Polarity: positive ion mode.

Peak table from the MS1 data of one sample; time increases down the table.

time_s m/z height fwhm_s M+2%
343 691.578 1.0e1 2 -
344 771.232 4.9e1 5 -
344 111.985 1.2e1 3 -
345 156.973 2.6e1 5 -
345 112.982 5.1e0 4 -
345 141.965 5.6e1 4 -
345 774.302 1.1e1 4 -
346 130.972 8.8e1 5 -
346 113.968 4.5e1 7 -
346 102.017 1.1e1 5 -
346 130.003 1.0e1 5 -
347 128.950 2.4e1 3 -
347 110.020 4.5e1 10 -
348 186.966 8.1e1 4 -
348 100.512 1.7e1 8 -
349 579.147 9.6e1 4 -
349 112.018 4.8e1 4 -
349 102.507 7.1e0 3 -
349 112.012 2.3e1 7 -
351 171.992 1.8e1 9 -
352 141.966 5.3e1 6 -
353 130.017 8.1e0 4 -
354 130.011 1.7e1 8 -
354 112.015 3.9e1 2 -
354 139.034 1.6e1 7 -
355 186.961 8.1e1 15 -
355 690.201 1.2e1 2 -
356 110.025 3.0e1 6 -
356 102.034 1.0e1 8 -
357 112.022 3.3e1 3 -
357 1708.125 8.1e0 4 -
357 176.978 6.1e0 5 -
358 159.961 2.5e1 6 -
358 143.960 1.1e1 6 -
358 113.966 3.7e1 7 -
359 128.951 3.3e1 6 -
359 143.960 1.1e1 6 -
359 112.018 4.5e1 9 -
359 111.517 6.6e0 7 -
360 141.964 6.9e1 8 -
360 139.987 9.0e0 4 -
362 155.022 5.1e0 2 -
363 159.971 2.2e1 4 -
363 208.950 7.1e0 5 -
364 171.999 3.1e1 8 -
366 102.091 1.0e1 4 -
366 113.970 4.4e1 5 -
366 112.020 4.3e1 7 -
366 112.969 1.0e1 4 -
367 231.948 5.1e0 5 -
367 158.008 2.8e1 4 -
368 141.964 5.7e1 9 -
368 113.968 5.7e1 5 11
368 130.974 9.7e1 7 -
369 111.518 9.4e0 5 -
370 139.996 1.3e1 4 -
370 172.017 1.2e1 3 -
371 140.976 7.1e0 4 -
372 199.991 1.3e1 4 -
373 130.012 1.6e1 6 -
373 187.959 9.1e0 6 -
374 100.508 2.0e1 2 -
375 603.120 1.2e1 5 -
376 433.250 7.9e1 5 -
376 289.209 7.1e1 4 -
376 111.525 1.2e1 4 -
376 817.290 6.1e0 4 -
376 141.967 5.3e1 5 -
376 199.987 1.0e1 3 -
377 128.954 3.3e1 5 -
377 229.136 7.1e0 3 -
379 110.020 3.9e1 7 -
379 119.065 6.1e0 5 -
380 158.003 2.6e1 4 -
380 143.048 8.1e0 4 -
381 895.276 1.3e1 3 -
381 101.067 6.0e0 6 -
382 115.972 1.1e1 5 -
383 112.022 5.0e1 5 -
384 143.954 1.4e1 7 -
384 775.157 9.1e0 5 -
385 128.962 4.2e1 5 -
385 154.995 2.4e1 4 -
385 193.929 5.1e0 4 -
387 158.004 3.6e1 2 -
388 159.977 2.0e1 4 -
388 149.957 1.9e1 6 -
389 186.962 9.3e1 7 -
389 112.017 5.4e1 7 -
390 114.977 9.5e0 5 -
390 141.965 6.1e1 18 -
392 110.523 5.1e0 5 -
392 110.020 4.3e1 11 -
393 169.970 1.0e1 3 -
394 113.970 5.1e1 22 -
394 171.985 1.8e1 3 -
394 102.035 1.3e1 4 -
394 156.968 2.4e1 5 -
395 128.951 3.7e1 3 -
395 111.526 1.7e1 7 -
395 126.973 7.1e0 5 -
396 258.892 2.0e1 4 -
396 275.920 6.1e0 6 -
397 113.965 4.2e1 19 -
397 112.018 5.6e1 8 -
398 154.993 2.4e1 7 -
398 115.963 8.3e0 4 -
398 112.521 7.3e0 5 -
398 142.984 9.1e0 5 -
399 129.033 5.2e0 4 -
399 203.041 5.1e0 4 -
400 112.974 5.1e0 7 -
400 137.968 4.1e0 5 -
401 102.098 6.8e0 8 -
401 413.292 5.1e0 3 -
402 145.946 1.8e1 5 -
402 101.051 9.7e0 5 -
402 246.875 3.0e0 3 -
403 130.006 1.3e1 8 -
404 113.019 9.1e0 3 -
405 110.538 3.0e0 4 -
406 210.935 7.1e0 2 -
407 156.974 2.9e1 3 -
407 112.020 6.0e1 13 -
407 158.009 3.3e1 6 -
408 171.997 3.3e1 8 -
408 143.957 1.8e1 4 -
408 126.969 7.9e0 3 -
409 185.019 1.3e1 5 -
409 143.051 1.1e1 5 -
409 101.062 8.5e0 7 -
409 124.958 5.1e0 7 -
410 186.960 1.0e2 4 -
410 113.967 5.5e1 7 -
414 130.018 1.1e1 3 -
415 111.522 2.1e1 3 -
415 126.963 6.1e0 5 -
415 113.968 5.0e1 8 -
415 145.931 1.2e1 4 -
418 139.020 9.5e0 7 -
418 140.994 5.7e0 4 -
418 112.017 5.0e1 8 -
418 158.008 3.6e1 3 -
418 870.275 6.1e0 4 -
419 186.964 9.5e1 9 -
420 159.966 2.4e1 5 -
420 185.989 7.4e0 5 -
421 110.529 6.1e0 6 -
422 130.009 1.1e1 4 -
422 113.963 3.3e1 4 -
422 147.978 8.6e0 9 -
424 101.075 7.1e0 4 -
424 169.981 1.6e1 4 -
424 114.971 8.6e0 3 -
425 184.987 2.9e1 4 -
426 143.960 2.2e1 3 -
426 111.519 1.5e1 6 -
426 112.520 9.1e0 3 -
427 201.002 1.5e1 5 -
427 110.021 4.9e1 22 -
428 131.965 1.2e1 2 -
429 109.013 5.1e0 8 -
429 176.978 8.1e0 4 -
430 172.975 1.2e1 3 -
430 113.966 4.8e1 17 -
431 293.217 1.2e1 3 -
431 101.049 8.0e0 5 -
431 116.992 4.1e0 5 -
431 155.001 3.0e1 7 -
431 102.032 1.1e1 4 -
432 158.010 3.4e1 8 -
432 137.988 4.1e0 4 -
432 171.996 2.5e1 4 -
432 130.011 1.5e1 6 -
432 143.055 9.0e0 3 -
433 199.994 1.5e1 5 -
433 112.019 5.7e1 11 -
433 183.007 1.1e1 5 -
434 110.019 4.2e1 3 -
434 111.524 1.5e1 7 -
435 141.962 5.6e1 6 -
435 114.972 8.6e0 3 -
435 111.974 9.5e0 4 -
436 186.965 9.4e1 2 -
437 426.202 9.1e0 4 -
438 154.996 2.7e1 8 -
439 528.169 2.1e1 3 -
439 299.919 5.1e0 4 -
440 102.506 4.8e0 8 -
441 112.020 5.9e1 10 -
441 111.980 1.3e1 7 -
441 128.957 4.3e1 6 -
442 147.981 9.7e0 4 -
442 130.006 1.1e1 4 -
443 143.963 2.3e1 4 -
443 242.880 6.1e0 4 -
443 260.907 6.1e0 5 -
443 149.964 1.5e1 5 -
444 184.984 2.5e1 3 -
444 139.973 7.1e0 4 -
445 159.974 2.3e1 6 -
445 131.974 9.9e0 5 -
445 102.099 1.1e1 4 -
445 141.002 8.1e0 4 -
447 143.961 1.6e1 5 -
448 113.969 4.8e1 8 -
448 111.984 1.8e1 4 -
448 242.914 6.1e0 6 -
448 147.041 3.0e0 4 -
449 144.983 4.1e0 3 -
449 112.527 1.0e1 3 -
450 156.969 2.1e1 6 -
450 115.978 1.0e1 7 -
450 117.979 3.0e0 4 -
451 165.128 2.9e1 5 -
451 275.886 5.1e0 5 -
452 147.114 1.5e1 6 -
453 111.520 1.9e1 8 -
453 112.964 7.2e0 3 -
453 169.983 1.8e1 4 -
453 525.172 7.1e0 5 -
453 282.921 6.1e0 6 -
454 186.966 9.8e1 5 -
454 101.040 1.0e1 5 -
454 151.951 7.3e0 3 -
454 243.875 3.5e0 4 -
455 112.516 1.3e1 6 -
456 100.513 2.4e1 8 -
456 116.970 3.0e0 4 -
457 112.020 6.6e1 9 -
457 128.958 4.4e1 8 -
458 141.962 6.1e1 14 -
458 156.975 3.1e1 6 -
458 109.521 5.1e0 4 -
458 112.528 1.3e1 6 -
460 101.081 5.6e0 5 -
460 135.139 7.6e0 4 -
461 186.967 9.2e1 5 -
461 310.109 3.1e1 6 -
461 180.139 2.6e1 3 -
461 100.508 1.9e1 4 -
462 309.114 6.6e1 3 -
462 141.968 5.4e1 5 -
462 483.229 5.2e1 4 -
462 121.106 1.0e1 5 -
463 237.153 7.9e1 4 -
464 128.962 3.3e1 4 -
465 113.966 4.4e1 8 -
465 102.089 1.0e1 3 -
465 130.024 9.4e0 5 -
465 145.928 9.2e0 3 -
465 100.009 9.1e0 8 -
466 111.519 1.6e1 4 -
467 124.960 4.1e0 4 -
468 241.890 2.1e1 4 -
468 126.986 7.1e0 4 -
468 128.955 4.9e1 5 -
468 171.996 3.8e1 5 -
468 112.517 1.0e1 6 -
469 128.960 5.1e1 5 -
469 111.524 2.1e1 6 -
469 113.971 3.7e1 5 -
469 201.013 2.4e1 5 -
470 158.007 3.1e1 6 -
470 169.981 2.0e1 4 -
470 258.902 1.8e1 4 -
470 147.965 1.1e1 5 -
471 129.043 1.2e1 10 -
471 102.096 6.9e0 4 -
472 112.019 7.0e1 10 -
472 126.970 8.7e0 4 -
472 100.011 8.1e0 6 -
473 102.090 7.1e0 6 -
474 111.537 1.6e1 5 -
474 115.969 9.1e0 5 -
475 112.016 6.6e1 5 -
476 102.036 2.0e1 6 -
476 130.014 1.7e1 4 -
476 113.019 1.2e1 4 -
476 224.003 1.0e1 5 -
476 125.988 5.1e0 3 -
477 158.010 3.8e1 7 -
477 100.511 2.0e1 4 -
479 185.108 4.7e0 4 -
480 110.022 5.6e1 35 -
480 112.970 7.4e0 6 -
480 259.898 4.1e0 3 -
480 139.992 1.5e1 12 -
480 165.058 7.1e0 4 -
481 153.990 1.2e1 3 -
482 155.013 1.4e1 3 -
482 139.026 1.0e1 3 -
483 156.968 2.8e1 5 -
483 142.982 7.1e0 5 -
484 100.507 2.3e1 8 -
485 242.887 4.8e0 4 -
486 100.014 1.3e1 3 -
486 113.969 4.5e1 4 -
486 110.515 8.1e0 2 -
486 102.085 5.1e0 3 -
487 114.974 1.0e1 6 -
487 142.995 6.4e0 3 -
488 171.998 3.0e1 5 -
488 190.978 5.1e0 4 -
489 137.967 4.1e0 3 -
489 156.971 2.6e1 10 -
489 303.879 2.1e1 4 -
489 201.003 1.2e1 4 -
489 151.956 1.0e1 8 -
489 115.981 7.1e0 7 -
490 128.958 4.6e1 5 -
490 101.009 6.1e0 3 -
490 154.997 2.7e1 6 -
490 130.011 1.9e1 7 -
490 187.956 1.2e1 5 -
491 141.962 5.7e1 8 -
491 274.865 6.1e0 4 -
491 112.515 1.4e1 3 -
492 258.877 1.1e1 4 -
492 145.917 7.1e0 5 -
493 126.970 6.1e0 4 -
495 110.023 5.2e1 9 -
495 139.985 1.8e1 3 -
495 112.975 8.1e0 5 -
495 110.018 4.8e1 9 -
496 157.032 6.7e0 6 -
497 100.512 2.3e1 5 -
497 130.018 1.2e1 4 -
497 117.969 7.4e0 4 -
497 128.957 3.7e1 3 -
497 139.017 1.3e1 4 -
497 100.013 7.0e0 3 -
498 111.521 2.4e1 8 -
499 100.509 2.6e1 4 -
500 113.013 1.5e1 3 -
501 111.984 1.6e1 6 -
501 130.006 1.7e1 6 -
502 158.007 3.4e1 6 -
502 102.014 1.2e1 10 -
502 102.037 1.5e1 8 -
503 172.995 2.1e1 3 -
503 128.958 4.8e1 7 -
503 243.898 8.1e0 4 -
503 234.937 7.1e0 4 -
504 112.512 9.9e0 3 -
505 176.981 1.0e1 4 -
505 101.045 8.0e0 4 -
505 124.955 3.1e0 3 -
505 141.965 7.7e1 12 -
506 202.953 8.1e0 4 -
506 119.064 6.1e0 7 -
507 128.953 3.8e1 5 -
508 172.977 2.1e1 4 -
508 112.017 8.0e1 15 -
508 100.508 2.5e1 6 -
508 149.957 1.7e1 3 -
508 140.998 1.4e1 6 -
509 130.012 1.6e1 5 -
510 208.939 7.1e0 5 -
511 112.525 2.1e1 4 -
511 208.973 6.3e0 3 -
512 111.980 1.5e1 3 -
512 154.011 8.1e0 5 -
514 110.023 5.5e1 4 -
514 130.016 1.8e1 7 -
514 145.933 1.5e1 5 -
514 100.027 4.1e0 5 -
515 199.990 1.7e1 3 -
515 145.960 1.5e1 8 -
515 112.960 1.1e1 5 -
515 102.512 5.1e0 2 -
516 100.509 2.4e1 4 -
517 139.992 2.0e1 4 -
517 165.967 4.1e0 5 -
518 112.019 9.1e1 43 -
518 110.019 4.5e1 5 -
518 201.004 1.5e1 5 -
518 172.987 2.6e1 4 -
519 112.516 1.1e1 3 -
519 101.074 8.1e0 4 -
519 165.056 6.1e0 5 -
519 182.988 3.6e1 5 -
519 143.979 1.4e1 4 -
520 113.962 3.8e1 5 -
520 125.977 5.1e0 5 -
520 304.899 4.1e0 3 -
521 114.980 1.3e1 3 -
521 127.964 4.1e0 4 -
522 141.964 6.0e1 7 -
522 172.001 3.4e1 6 -
522 100.514 3.2e1 7 -
522 139.995 1.7e1 3 -
523 111.523 3.0e1 12 -
523 165.986 9.1e0 7 -
524 110.519 9.1e0 11 -
524 144.983 4.8e0 5 -
524 129.959 3.2e0 4 -
524 145.945 1.6e1 4 -
524 114.984 1.1e1 3 -
524 101.077 8.1e0 5 -
